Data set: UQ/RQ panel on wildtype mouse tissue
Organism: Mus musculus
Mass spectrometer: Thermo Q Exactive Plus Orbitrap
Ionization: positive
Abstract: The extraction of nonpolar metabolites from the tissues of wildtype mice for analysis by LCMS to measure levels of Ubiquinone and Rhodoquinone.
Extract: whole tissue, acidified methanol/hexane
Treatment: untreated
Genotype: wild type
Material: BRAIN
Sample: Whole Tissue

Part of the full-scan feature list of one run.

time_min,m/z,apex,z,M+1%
0.48,820.622,1.2e5,1,51
0.48,808.589,1.0e5,1,50
0.48,835.608,9.0e4,-,-
0.48,784.599,7.8e4,1,42
0.63,812.531,2.5e5,-,-
0.63,628.541,1.0e5,-,-
0.65,621.304,6.5e4,1,34
0.66,762.604,8.5e4,-,-
0.66,887.566,8.7e4,1,52
0.67,627.536,2.2e5,-,-
0.68,789.628,7.4e4,-,-
0.70,657.364,1.5e5,1,36
0.70,633.363,6.6e4,1,29
0.70,808.587,8.9e4,1,44
0.70,782.569,7.4e4,1,42
0.73,904.592,1.3e5,1,56
0.77,824.555,8.5e4,1,48
0.78,959.611,2.1e5,1,53
0.88,768.540,1.9e6,1,50
0.88,773.495,4.8e5,1,50
0.88,796.566,1.6e5,1,54
0.89,751.513,5.6e5,1,54
0.89,789.469,7.3e4,-,-
0.92,708.494,8.3e4,1,46
0.94,664.463,1.2e5,1,34
0.97,620.439,1.2e5,1,37
1.06,644.496,6.1e4,1,37
1.08,616.375,6.1e4,1,38
1.63,658.208,6.1e4,-,-
1.64,657.205,1.3e5,-,-
1.65,616.178,6.3e5,1,41
3.51,742.586,6.0e4,1,53
3.72,700.574,7.3e4,1,52
3.73,890.663,8.4e4,1,58
3.89,629.550,7.5e4,-,-
3.90,762.601,1.3e5,-,-
3.91,808.587,1.6e5,1,44
3.91,756.551,6.5e4,1,45
3.92,784.601,6.9e4,-,-
3.97,813.681,3.4e5,1,54
3.97,834.607,1.7e5,1,50
3.97,748.577,1.1e5,1,52
3.98,836.523,1.0e7,1,55
3.98,734.571,5.8e5,1,46
3.98,788.622,5.6e5,1,41
3.98,858.504,4.6e5,1,59
3.98,810.606,3.2e5,1,48
3.98,695.503,3.2e5,1,55
3.98,758.573,1.5e5,1,43
3.98,880.482,8.3e4,1,56
3.98,720.595,8.2e4,1,44
3.98,784.582,7.0e4,-,-
3.99,786.604,1.1e6,1,48
3.99,760.587,6.2e5,1,48
3.99,815.701,3.5e5,1,47
3.99,801.691,6.2e4,1,49
4.00,762.497,8.4e5,1,49
4.00,820.624,1.9e5,1,48
4.00,928.774,1.4e5,1,58
4.00,806.573,1.2e5,1,54
4.02,954.796,6.0e4,1,57
4.03,671.501,7.5e4,-,-
4.04,812.518,2.4e6,1,53
4.04,738.507,7.3e5,1,48
4.04,902.757,7.0e4,-,-
4.06,744.600,4.2e6,1,48
4.06,726.590,2.4e6,1,46
4.06,766.582,1.1e6,1,48
4.07,796.648,7.6e4,-,-
4.09,788.514,9.9e5,1,53
4.09,628.197,7.6e5,1,61
4.09,841.540,6.9e4,1,38
4.11,770.617,7.7e5,1,53
4.11,792.590,3.2e5,1,63
4.11,634.454,1.1e5,-,-
4.11,688.514,9.1e4,-,-
4.11,658.504,8.1e4,1,48
4.11,600.471,7.0e4,-,-
4.11,878.502,6.7e4,-,-
4.12,752.607,4.8e5,1,46
4.12,610.622,8.9e4,1,45
4.12,747.626,8.8e4,-,-
4.12,614.486,7.7e4,-,-
4.12,648.391,7.4e4,-,-
4.12,906.552,7.3e4,1,63
4.12,692.530,6.8e4,-,-
4.13,796.636,2.6e5,1,55
4.13,778.623,1.5e5,1,51
4.13,818.613,1.1e5,1,57
4.14,918.705,6.6e4,-,-
4.15,728.606,4.7e6,1,48
4.15,710.596,1.6e6,1,46
4.15,750.588,1.6e6,1,51
4.15,766.564,3.6e5,1,45
4.15,773.664,2.0e5,1,39
4.15,672.520,1.8e5,1,41
4.15,628.500,1.5e5,-,-
4.15,678.481,1.2e5,-,-
4.15,642.511,1.1e5,-,-
4.15,686.539,9.4e4,1,49
4.15,716.548,9.1e4,-,-
4.15,700.552,9.0e4,-,-
4.15,614.480,8.4e4,-,-
4.16,620.439,1.2e5,-,-
4.16,722.507,1.1e5,1,46
4.16,826.689,1.0e5,-,-
4.16,644.499,9.7e4,-,-
4.16,764.561,9.5e4,-,-
4.16,619.458,8.5e4,2,69
4.16,635.477,7.9e4,-,-
4.16,698.523,7.6e4,1,44
4.16,616.466,6.4e4,-,-
4.17,776.599,1.1e5,-,-
4.17,823.645,6.6e4,-,-
4.18,844.625,6.0e4,1,74
4.19,648.483,1.2e5,-,-
4.20,706.522,1.2e5,-,-
4.20,603.967,1.1e5,1,20
4.20,735.547,1.1e5,2,69
4.20,784.636,1.1e5,-,-
4.20,612.507,7.6e4,-,-
4.20,606.471,6.5e4,2,60
4.20,803.622,6.4e4,-,-
4.21,632.486,2.3e5,1,37
4.21,603.453,1.5e5,-,-
4.21,856.519,1.4e5,1,60
4.21,708.492,1.2e5,1,52
4.21,680.476,1.2e5,1,48
4.21,677.502,9.8e4,2,78
4.21,832.640,8.7e4,1,46
4.21,693.542,7.3e4,-,-
4.21,765.066,7.2e4,1,28
4.21,794.087,6.3e4,1,32
4.22,648.983,7.0e4,1,24
4.23,702.215,9.2e5,1,70
4.23,632.395,2.5e5,-,-
4.23,615.370,2.0e5,1,43
4.23,707.024,8.1e4,2,65
4.24,798.647,1.5e6,1,50
4.24,820.626,1.3e6,1,48
4.24,836.604,6.4e5,1,51
4.24,772.633,4.5e5,-,-
4.24,794.614,4.4e5,1,51
4.24,754.625,3.5e5,1,51
4.24,810.587,2.3e5,1,53
4.24,618.584,2.1e5,1,36
4.24,934.567,2.0e5,1,58
4.24,607.391,1.4e5,-,-
4.24,685.388,1.3e5,-,-
4.24,843.718,1.0e5,-,-
4.24,674.517,7.3e4,-,-
4.24,736.540,7.2e4,-,-
4.24,765.570,6.0e4,-,-
4.25,780.638,1.1e6,1,51
4.25,720.559,3.5e5,-,-
4.25,725.514,2.1e5,-,-
4.25,721.571,1.2e5,-,-
4.25,736.530,6.9e4,-,-
4.26,751.531,4.8e5,-,-
4.26,690.527,2.7e5,2,75
4.26,661.508,2.6e5,2,75
4.26,752.524,2.2e5,-,-
4.26,767.502,1.7e5,-,-
4.26,632.987,1.6e5,-,-
4.26,921.736,6.7e4,-,-
4.27,824.663,9.1e5,1,50
4.27,746.580,6.4e5,1,47
4.27,806.648,6.2e5,1,55
4.27,846.642,6.2e5,1,58
4.27,719.548,2.7e5,2,82
4.27,663.452,2.3e5,-,-
4.27,862.615,2.1e5,1,59
4.27,644.601,1.0e5,-,-
4.27,816.638,7.2e4,-,-
4.27,775.622,6.2e4,-,-
4.29,962.632,3.8e5,1,65
4.29,822.630,2.6e5,1,40
4.29,656.509,2.4e5,1,49
4.29,682.521,1.6e5,1,48
4.29,838.626,1.2e5,-,-
4.29,864.633,8.9e4,-,-
4.29,688.527,8.1e4,-,-
4.29,869.717,8.1e4,-,-
4.29,840.659,7.0e4,1,73
4.30,700.541,1.0e5,-,-
4.30,868.684,9.0e4,-,-
4.30,803.563,8.3e4,-,-
4.30,652.559,7.7e4,1,39
4.30,702.538,7.3e4,-,-
4.30,897.741,6.8e4,-,-
4.30,909.698,6.8e4,1,86
4.30,678.469,6.0e4,-,-
4.31,782.652,2.6e6,1,51
4.31,804.634,1.7e6,1,51
4.31,764.644,1.1e6,1,49
4.31,756.640,3.9e5,1,49
4.31,778.612,3.3e5,-,-
4.31,602.590,2.7e5,-,-
4.31,738.636,1.9e5,1,47
4.31,620.604,1.1e5,-,-
4.31,706.599,9.1e4,1,49
4.31,868.675,8.6e4,-,-
4.31,665.451,8.4e4,-,-
4.31,866.677,6.8e4,-,-
4.31,788.634,6.1e4,1,66
4.32,812.664,3.7e5,1,54
4.32,732.606,2.6e5,1,49
4.32,795.658,1.5e5,-,-
4.32,737.552,1.4e5,-,-
4.32,851.623,8.8e4,-,-
4.32,638.573,7.1e4,1,48
4.32,852.645,7.1e4,-,-
4.32,853.716,6.2e4,1,86
4.33,749.071,2.0e5,1,24
4.33,786.650,9.5e4,-,-
4.33,768.643,8.6e4,1,50
4.33,934.601,6.7e4,-,-
4.34,830.649,1.1e6,1,55
4.34,790.659,6.0e5,1,51
4.34,847.631,2.6e5,-,-
4.34,807.112,1.3e5,1,28
4.34,758.627,1.0e5,-,-
4.36,776.234,6.9e5,1,71
4.36,777.589,2.2e5,2,87
4.36,894.709,6.8e4,-,-
4.37,834.644,3.4e5,1,75
4.37,836.132,1.2e5,1,24
4.38,774.611,2.3e6,1,48
4.38,779.561,1.6e6,-,-
4.38,753.547,5.2e5,1,46
4.38,749.594,3.3e5,1,33
4.38,769.518,2.1e5,-,-
4.39,795.536,7.5e5,1,41
4.39,819.658,1.9e5,-,-
4.39,803.648,1.7e5,-,-
4.39,893.691,9.1e4,-,-
4.39,865.157,7.7e4,1,25
4.40,848.656,2.5e6,1,53
4.40,616.607,9.7e4,1,44
4.40,629.607,7.4e4,-,-
4.40,694.603,6.7e4,-,-
4.41,864.633,1.7e6,1,54
4.41,867.636,1.4e5,-,-
4.42,840.624,1.2e5,-,-
4.43,780.669,8.6e4,-,-
4.45,978.763,8.7e4,-,-
4.45,779.675,7.6e4,-,-
4.46,791.589,1.1e5,-,-
4.46,740.568,1.1e5,1,40
4.46,952.748,9.2e4,-,-
4.46,680.607,7.4e4,-,-
4.47,760.630,6.4e6,1,46
4.47,734.615,8.8e5,1,49
4.47,788.662,8.2e5,1,42
4.47,607.566,1.5e5,1,59
4.47,752.651,7.5e4,-,-
4.48,855.739,4.0e6,1,58
4.48,883.773,1.6e6,1,63
4.48,972.743,8.2e4,-,-
4.49,810.682,9.4e7,1,54
4.49,648.629,5.2e6,1,50
4.49,765.585,1.5e6,-,-
4.49,612.607,1.3e6,1,45
4.49,810.367,6.8e5,1,54
4.49,810.998,5.9e5,-,-
4.49,895.715,4.8e5,1,61
4.49,603.528,4.1e5,-,-
4.49,921.742,3.4e5,-,-
4.49,641.364,2.3e5,1,35
4.49,922.729,2.1e5,-,-
4.49,920.718,1.6e5,-,-
4.49,891.692,1.4e5,-,-
4.49,873.749,9.6e4,-,-
4.49,600.611,9.3e4,-,-
4.50,792.672,3.9e7,1,54
4.50,848.641,2.7e7,1,55
4.50,630.618,1.2e7,1,49
4.50,864.632,2.0e6,1,62
4.50,810.432,5.2e5,2,91
4.50,739.572,3.1e5,1,45
4.50,792.368,2.8e5,1,53
4.50,919.726,2.8e5,-,-
4.50,810.277,2.5e5,-,-
4.50,911.720,1.3e5,-,-
4.50,924.743,1.2e5,-,-
4.50,701.415,1.1e5,-,-
4.50,602.589,1.0e5,-,-
4.50,845.708,8.0e4,-,-
4.50,625.390,6.6e4,-,-
4.51,832.663,7.0e7,1,54
4.51,807.594,6.7e6,-,-
4.51,784.668,6.2e6,1,50
4.51,806.650,4.8e6,-,-
4.51,822.638,3.2e6,1,37
4.51,766.662,2.4e6,1,56
4.51,646.615,9.9e5,1,52
4.51,852.636,9.4e5,1,47
4.51,604.606,8.0e5,-,-
4.51,838.632,7.7e5,1,55
4.51,797.551,7.5e5,-,-
4.51,832.337,6.2e5,1,45
4.51,832.404,6.2e5,1,43
4.51,862.663,5.7e5,-,-
4.51,818.645,5.2e5,-,-
4.51,620.601,4.7e5,1,47
4.51,622.612,4.3e5,-,-
4.51,832.993,4.2e5,-,-
4.51,664.621,3.4e5,1,47
4.51,819.661,2.6e5,-,-
4.51,893.716,2.5e5,1,74
4.51,869.720,2.3e5,-,-
4.51,904.575,2.2e5,-,-
4.51,628.604,2.1e5,-,-
4.51,832.244,2.1e5,-,-
4.51,923.763,1.9e5,-,-
4.51,870.744,1.6e5,-,-
4.51,623.560,1.6e5,-,-
4.51,624.564,1.3e5,-,-
4.51,641.622,9.6e4,-,-
4.51,667.646,9.1e4,-,-
4.51,629.615,8.8e4,-,-
4.51,944.707,8.6e4,-,-
4.51,840.141,7.2e4,-,-
4.52,802.644,4.8e6,1,51
4.52,781.579,4.1e6,-,-
4.52,836.665,3.6e6,1,47
4.52,796.668,2.6e6,1,47
4.52,605.540,1.1e6,1,44
4.52,658.535,6.7e5,1,52
4.52,830.662,5.8e5,1,50
4.52,634.619,4.9e5,1,43
4.52,805.643,3.0e5,-,-
4.52,679.466,2.3e5,-,-
4.52,896.725,1.7e5,-,-
4.52,607.558,1.4e5,-,-
4.52,684.552,1.3e5,-,-
4.52,685.562,1.1e5,-,-
4.52,729.412,7.8e4,-,-
4.53,776.626,2.8e6,1,45
4.53,616.597,1.7e5,1,64
4.53,812.690,2.2e7,1,35
4.53,826.677,5.4e6,1,56
4.53,808.674,4.3e6,1,54
4.53,800.664,2.4e6,1,47
4.53,783.670,9.4e5,-,-
4.53,840.691,4.6e5,1,70
4.53,774.645,4.0e5,-,-
4.53,607.390,2.6e5,1,36
4.53,633.634,2.5e5,-,-
4.53,640.622,2.2e5,-,-
4.53,666.633,2.1e5,-,-
4.53,775.663,2.0e5,-,-
4.53,748.623,1.9e5,-,-
4.53,653.629,9.7e4,-,-
4.53,634.455,7.7e4,-,-
4.53,601.519,6.2e4,-,-
4.54,650.643,2.8e6,1,44
4.54,871.739,3.6e5,1,59
4.54,863.674,3.3e5,-,-
4.54,898.756,2.2e5,1,87
4.54,638.604,1.7e5,-,-
4.54,691.515,1.2e5,-,-
4.54,744.574,1.1e5,-,-
4.54,745.574,1.0e5,-,-
4.54,943.715,9.4e4,-,-
4.55,824.698,4.4e6,1,54
4.55,786.683,2.0e6,1,42
4.55,846.679,1.9e6,1,54
4.55,644.636,4.5e5,1,45
4.55,686.559,4.2e5,1,46
4.55,854.713,2.9e5,-,-
4.55,662.654,2.1e5,-,-
4.55,876.680,2.0e5,-,-
4.55,870.762,1.7e5,-,-
4.55,934.738,1.7e5,1,80
4.55,625.631,1.7e5,-,-
4.55,757.627,9.3e4,-,-
4.55,756.623,8.8e4,-,-
4.56,672.541,4.9e5,-,-
4.56,660.558,4.7e5,1,54
4.56,700.576,4.4e5,1,57
4.56,714.590,3.2e5,1,52
4.56,770.626,1.0e5,-,-
4.57,788.664,2.9e6,1,51
4.57,798.684,1.3e6,1,56
4.57,609.583,6.9e5,-,-
4.57,816.685,5.8e5,-,-
4.57,829.700,4.6e5,-,-
4.57,612.502,4.2e5,1,43
4.57,728.604,2.0e5,1,51
4.57,639.508,2.0e5,-,-
4.57,772.594,1.9e5,1,63
4.57,960.763,1.5e5,-,-
4.57,618.616,1.5e5,-,-
4.57,978.775,1.2e5,-,-
4.57,705.525,1.2e5,-,-
4.57,938.767,1.1e5,-,-
4.57,917.709,1.1e5,-,-
4.57,636.625,1.1e5,1,40
4.57,877.699,1.1e5,-,-
